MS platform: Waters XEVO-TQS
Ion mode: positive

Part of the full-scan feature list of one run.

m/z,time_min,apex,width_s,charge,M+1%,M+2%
338.407,1.69,1.7e7,32,-,-,-
346.088,1.69,1.7e7,22,-,-,-
345.960,1.69,1.6e7,28,-,-,-
247.392,1.69,1.6e7,13,-,-,-
338.343,1.69,1.5e7,28,-,-,-
345.768,1.69,1.5e7,22,-,-,-
247.776,1.69,1.5e7,16,-,-,-
337.767,1.69,1.4e7,35,-,-,-
247.904,1.69,1.4e7,16,-,-,-
247.968,1.69,1.4e7,25,-,-,-
248.032,1.69,1.3e7,16,-,-,-
346.024,1.69,1.3e7,28,-,-,-
248.096,1.69,1.3e7,16,-,-,-
338.471,1.69,1.2e7,28,-,-,-
247.712,1.69,1.2e7,19,-,-,-
345.640,1.69,1.2e7,25,-,-,-
345.576,1.69,1.1e7,19,-,-,-
136.727,1.69,1.1e7,38,-,-,-
247.840,1.69,1.1e7,19,-,-,-
247.520,1.69,1.1e7,13,-,-,-
136.407,1.69,1.0e7,42,-,-,-
401.964,1.69,9.7e6,19,-,-,-
247.648,1.69,9.6e6,16,-,-,-
136.983,1.74,1.1e7,44,-,-,-
312.165,1.74,1.1e7,16,-,-,-
136.663,1.74,9.8e6,36,-,-,-
268.001,1.79,3.2e7,16,-,-,-
268.065,1.79,2.9e7,16,-,-,-
267.937,1.79,2.8e7,17,-,-,-
267.873,1.79,2.7e7,16,-,-,-
268.129,1.79,2.7e7,9,-,-,-
267.681,1.79,2.5e7,9,-,-,-
267.745,1.79,2.4e7,17,-,-,-
267.809,1.79,2.3e7,17,-,-,-
267.617,1.79,2.3e7,9,-,-,-
267.553,1.79,2.0e7,9,-,-,-
311.845,1.79,1.4e7,13,-,-,-
137.111,1.79,1.3e7,35,-,-,-
136.855,1.79,1.3e7,32,-,-,-
137.047,1.79,1.3e7,44,-,-,-
